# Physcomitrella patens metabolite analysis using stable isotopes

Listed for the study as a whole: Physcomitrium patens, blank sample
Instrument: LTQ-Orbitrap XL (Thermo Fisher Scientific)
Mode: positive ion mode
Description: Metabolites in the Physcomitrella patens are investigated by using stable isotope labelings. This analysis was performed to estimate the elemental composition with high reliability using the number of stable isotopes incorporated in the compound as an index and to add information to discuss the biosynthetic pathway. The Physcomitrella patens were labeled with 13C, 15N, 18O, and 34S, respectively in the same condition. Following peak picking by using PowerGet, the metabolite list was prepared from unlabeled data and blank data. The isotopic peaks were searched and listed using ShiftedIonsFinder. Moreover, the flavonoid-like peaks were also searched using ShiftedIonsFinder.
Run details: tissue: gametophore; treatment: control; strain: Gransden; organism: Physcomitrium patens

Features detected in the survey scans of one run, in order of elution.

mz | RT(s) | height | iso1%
589.229 | 1643 | 3.8e5 | 35
207.138 | 1643 | 2.1e5 | 14
523.275 | 1645 | 2.4e5 | 23
315.264 | 1650 | 3.0e5 | 18
511.218 | 1650 | 1.3e5 | 31
530.260 | 1652 | 6.9e5 | 28
681.277 | 1652 | 4.2e5 | 34
623.270 | 1652 | 2.8e5 | 36
597.291 | 1652 | 1.4e5 | 28
617.261 | 1657 | 2.3e5 | 34
521.238 | 1657 | 2.2e5 | 28
855.119 | 1659 | 3.9e5 | 47
281.138 | 1659 | 2.7e5 | -
388.342 | 1659 | 2.2e5 | 27
341.211 | 1659 | 1.8e5 | 21
621.088 | 1659 | 1.3e5 | 28
694.307 | 1661 | 6.3e5 | 38
573.103 | 1661 | 4.2e5 | 33
247.169 | 1661 | 2.9e5 | 17
525.270 | 1666 | 2.3e5 | 28
696.323 | 1671 | 3.5e5 | 37
557.240 | 1673 | 3.9e5 | 28
453.249 | 1673 | 2.6e5 | 23
481.207 | 1675 | 1.4e5 | 32
281.138 | 1677 | 3.7e5 | 15
531.291 | 1677 | 2.5e5 | 25
575.250 | 1677 | 2.3e5 | 33
571.087 | 1677 | 2.2e5 | 37
418.280 | 1680 | 1.7e5 | 21
605.261 | 1682 | 3.4e5 | 31
516.281 | 1682 | 3.2e5 | 22
694.307 | 1682 | 2.0e5 | 38
188.201 | 1682 | 1.6e5 | -
649.287 | 1686 | 1.5e5 | 31
589.266 | 1688 | 7.5e5 | 33
382.186 | 1688 | 3.1e5 | 19
539.249 | 1688 | 1.6e5 | 27
573.103 | 1691 | 1.3e5 | 33
473.686 | 1695 | 4.7e5 | 53
946.365 | 1695 | 2.8e5 | 44
603.245 | 1700 | 1.5e5 | 31
499.254 | 1703 | 3.7e5 | 27
552.302 | 1703 | 3.6e5 | 23
537.291 | 1705 | 2.6e5 | 24
488.322 | 1705 | 2.4e5 | 28
177.149 | 1709 | 8.3e5 | 12
406.056 | 1709 | 1.7e5 | 19
382.186 | 1709 | 1.6e5 | 22
410.217 | 1709 | 1.5e5 | 21
231.050 | 1711 | 8.9e5 | 9
673.255 | 1711 | 8.1e5 | 29
333.118 | 1711 | 7.0e5 | 19
201.039 | 1711 | 6.9e5 | 7
335.134 | 1711 | 6.0e5 | 17
447.184 | 1711 | 5.2e5 | 19
305.123 | 1711 | 5.2e5 | 13
353.144 | 1711 | 4.6e5 | 16
463.158 | 1711 | 4.2e5 | 23
299.113 | 1711 | 4.1e5 | 14
127.039 | 1711 | 4.1e5 | 7
1273.592 | 1711 | 3.7e5 | 63
664.259 | 1711 | 3.4e5 | 68
293.087 | 1711 | 3.2e5 | 10
497.114 | 1711 | 2.8e5 | 19
876.356 | 1711 | 2.8e5 | 85
484.239 | 1711 | 2.7e5 | -
143.034 | 1711 | 2.7e5 | -
407.191 | 1711 | 2.7e5 | 14
275.076 | 1711 | 2.4e5 | -
617.193 | 1711 | 2.4e5 | 20
195.102 | 1711 | 2.3e5 | 12
500.234 | 1711 | 2.3e5 | 24
479.103 | 1711 | 2.1e5 | -
655.245 | 1711 | 2.1e5 | 21
311.097 | 1711 | 2.0e5 | -
290.087 | 1711 | 1.6e5 | -
219.050 | 1711 | 1.6e5 | -
319.102 | 1711 | 1.5e5 | -
1088.454 | 1711 | 1.4e5 | 104
485.235 | 1711 | 1.4e5 | 19
1290.619 | 1711 | 1.4e5 | 62
495.255 | 1711 | 1.3e5 | -
145.050 | 1711 | 1.3e5 | -
229.034 | 1711 | 1.3e5 | -
649.287 | 1713 | 7.4e5 | 37
442.219 | 1713 | 2.2e5 | 13
442.239 | 1713 | 2.2e5 | 20
633.256 | 1715 | 1.9e5 | 42
694.307 | 1718 | 2.7e5 | 36
394.207 | 1718 | 1.4e5 | -
571.087 | 1720 | 3.5e5 | 29
651.266 | 1720 | 2.4e5 | 38
502.301 | 1720 | 1.9e5 | 30
378.155 | 1724 | 1.6e5 | -
490.301 | 1727 | 1.3e5 | 25
617.365 | 1729 | 1.7e5 | 35
272.186 | 1729 | 1.3e5 | 14
177.149 | 1731 | 5.2e5 | 10
866.423 | 1731 | 4.4e5 | 40
587.082 | 1731 | 2.4e5 | 35
452.301 | 1731 | 1.6e5 | 22
432.259 | 1731 | 1.4e5 | -
589.098 | 1734 | 2.7e5 | 36
732.324 | 1734 | 2.4e5 | 42
849.396 | 1734 | 1.4e5 | 39
223.064 | 1736 | 3.8e5 | -
716.329 | 1740 | 3.1e5 | 45
289.253 | 1743 | 8.2e5 | 22
451.306 | 1743 | 5.3e5 | 26
303.148 | 1743 | 2.8e5 | 31
320.170 | 1745 | 8.8e5 | 16
649.251 | 1745 | 3.8e5 | 35
496.276 | 1745 | 1.8e5 | 53
556.275 | 1750 | 3.1e5 | 28
720.323 | 1750 | 1.3e5 | 39
621.256 | 1754 | 3.1e5 | 30
287.055 | 1756 | 5.1e5 | 15
416.192 | 1756 | 1.4e5 | 19
635.271 | 1758 | 2.5e5 | 34
230.175 | 1758 | 2.2e5 | 11
615.245 | 1758 | 1.7e5 | 34
341.291 | 1767 | 2.5e5 | 22
605.261 | 1769 | 6.0e5 | 33
617.261 | 1769 | 3.2e5 | 36
370.306 | 1777 | 4.1e5 | 21
524.262 | 1777 | 2.0e5 | 26
227.128 | 1781 | 4.5e5 | 13
558.291 | 1781 | 3.8e5 | 29
290.196 | 1781 | 3.7e5 | 14
189.091 | 1789 | 4.5e5 | 15
457.207 | 1789 | 3.6e5 | 22
320.058 | 1789 | 3.2e5 | 13
449.217 | 1789 | 2.5e5 | 22
225.112 | 1789 | 2.2e5 | 12
474.234 | 1789 | 1.6e5 | 22
320.170 | 1791 | 4.5e5 | 16
566.309 | 1791 | 2.0e5 | 27
714.313 | 1795 | 2.2e5 | 47
357.660 | 1795 | 1.4e5 | 37
1073.605 | 1802 | 7.2e5 | 64
572.343 | 1802 | 7.0e5 | 30
1126.653 | 1802 | 5.3e5 | 62
497.114 | 1802 | 4.8e5 | 20
479.103 | 1802 | 4.3e5 | 19
249.061 | 1802 | 4.1e5 | 9
785.359 | 1802 | 3.6e5 | 44
231.050 | 1802 | 2.7e5 | 11
767.349 | 1802 | 2.6e5 | 40
578.333 | 1802 | 1.5e5 | 33
515.125 | 1802 | 1.5e5 | -
803.370 | 1802 | 1.5e5 | 41
127.039 | 1802 | 1.3e5 | -
461.093 | 1802 | 1.3e5 | -
1125.397 | 1803 | 2.8e5 | 67
200.165 | 1803 | 2.5e5 | 12
650.262 | 1803 | 2.0e5 | 38
915.495 | 1803 | 1.8e5 | 54
396.223 | 1803 | 1.7e5 | 17
950.532 | 1803 | 1.3e5 | 57
521.238 | 1807 | 2.9e5 | 32
1141.168 | 1807 | 2.6e5 | 67
540.252 | 1807 | 1.7e5 | -
556.275 | 1807 | 1.4e5 | 29
189.091 | 1810 | 3.8e5 | -
456.244 | 1810 | 3.3e5 | 22
216.196 | 1810 | 1.5e5 | 12
161.096 | 1815 | 6.8e5 | 11
320.058 | 1815 | 1.6e5 | 15
278.123 | 1815 | 1.3e5 | -
633.415 | 1821 | 2.5e5 | 45
310.142 | 1823 | 2.6e5 | 35
559.255 | 1827 | 1.7e5 | 34
521.238 | 1829 | 6.1e5 | 29
539.249 | 1829 | 5.8e5 | 30
556.275 | 1829 | 2.3e5 | 27
388.233 | 1835 | 4.5e5 | 21
1141.168 | 1837 | 3.3e5 | 68
559.255 | 1843 | 1.8e5 | 37
200.237 | 1849 | 3.8e5 | 12
603.245 | 1851 | 4.0e5 | 36
426.212 | 1851 | 1.6e5 | 25
595.275 | 1851 | 1.6e5 | 28
178.099 | 1859 | 1.8e5 | 7
191.143 | 1863 | 6.8e5 | 18
572.343 | 1865 | 6.7e5 | 32
271.242 | 1865 | 6.6e5 | 21
537.306 | 1865 | 1.3e5 | 30
450.285 | 1867 | 4.2e5 | 24
523.254 | 1867 | 3.9e5 | 25
167.107 | 1867 | 3.8e5 | 13
291.195 | 1869 | 3.2e5 | 19
273.185 | 1869 | 2.3e5 | 19
649.287 | 1876 | 5.0e5 | 36
213.149 | 1876 | 1.7e5 | 12
470.260 | 1885 | 2.0e5 | 23
348.202 | 1887 | 5.5e5 | 17
226.180 | 1896 | 3.6e5 | 14
289.249 | 1896 | 1.4e5 | 16
617.261 | 1900 | 4.7e5 | 33
381.242 | 1902 | 2.1e5 | 28
